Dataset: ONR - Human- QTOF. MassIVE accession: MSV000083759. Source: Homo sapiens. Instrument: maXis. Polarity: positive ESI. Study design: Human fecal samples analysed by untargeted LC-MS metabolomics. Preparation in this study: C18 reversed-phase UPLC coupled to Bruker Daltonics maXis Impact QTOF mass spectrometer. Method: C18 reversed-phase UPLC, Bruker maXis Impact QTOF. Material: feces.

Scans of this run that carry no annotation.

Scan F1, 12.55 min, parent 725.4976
- 725.4998=100
- 706.4862=25
- 706.1514=22
- 706.8243=14
- 722.6025=9
- 723.5847=8
- 707.1513=6
- 705.8202=5
- 685.4435=4
- 721.8268=4
- 722.5158=4
- 587.5050=4
- 722.9988=4
- 721.6072=3

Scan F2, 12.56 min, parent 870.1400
- 173.1551=100
- 115.1116=81
- 593.2773=80
- 867.6912=58
- 231.1991=56
- 214.1586=50
- 117.0929=36
- 533.2504=36
- 185.1339=34
- 594.2880=31
- 866.6100=29
- 866.2385=25
- 371.2471=25
- 445.3144=24

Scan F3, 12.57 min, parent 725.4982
- 725.4976=100
- 706.4835=22
- 706.1517=18
- 723.5773=10
- 706.8128=7
- 722.6027=7
- 722.4903=7
- 707.1522=5
- 722.2366=3
- 721.6004=3
- 723.5024=3
- 700.8099=2
- 685.4335=2
- 705.4874=2

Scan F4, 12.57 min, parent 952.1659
- 952.1666=100
- 872.6132=5
- 873.1225=3
- 873.6263=2
- 874.1157=2

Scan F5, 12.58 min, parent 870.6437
- 593.2799=100
- 173.1547=83
- 533.2579=60
- 592.2776=54
- 594.2888=43
- 231.1985=37
- 867.7003=36
- 870.6456=36
- 867.5779=32
- 867.6399=28
- 117.0907=27
- 214.1557=27

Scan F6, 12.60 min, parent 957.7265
- 957.7302=100
- 873.1190=15
- 872.6165=15
- 873.6171=10
- 953.6723=8
- 954.1755=6
- 131.1102=4
- 954.6650=4
- 954.1268=3

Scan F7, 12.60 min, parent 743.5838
- 743.5827=100
- 740.5073=30
- 740.1711=25
- 739.8421=20
- 740.8386=13
- 703.5280=12
- 741.1823=7
- 741.5225=7
- 739.5082=7
- 86.0599=6
- 726.1652=5
- 704.5383=4
- 725.5016=4
- 419.2521=3

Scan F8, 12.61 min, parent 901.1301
- 901.1328=100
- 872.6152=23
- 873.1222=17
- 899.6204=8
- 873.6182=5
- 899.2762=3
- 892.8077=3

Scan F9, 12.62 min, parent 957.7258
- 957.7262=100
- 872.6152=13
- 873.1216=8
- 953.6652=5
- 873.6151=4
- 954.6028=4
- 954.1262=3
- 73.0672=2
- 955.9485=2
- 164.1119=2
- 955.6125=2

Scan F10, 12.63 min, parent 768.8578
- 768.8560=100
- 703.5281=15
- 765.1850=13
- 704.5322=10
- 765.5247=9
- 681.5535=7
- 725.8246=4
- 765.8491=4
- 749.8474=3
- 744.8472=3
- 107.9673=3

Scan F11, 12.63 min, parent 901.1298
- 901.1323=100
- 872.6169=32
- 873.1200=15
- 873.6230=8
- 899.2742=4
- 897.6116=3
- 899.5768=2
- 898.9304=2

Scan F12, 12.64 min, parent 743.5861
- 743.5829=100
- 740.1736=47
- 740.5109=33
- 740.8409=25
- 703.5294=22
- 739.8353=15
- 741.1701=13
- 725.4930=11
- 419.2566=9
- 725.8345=9
- 741.5122=6
- 327.2336=6
- 86.0610=5
- 144.1010=5
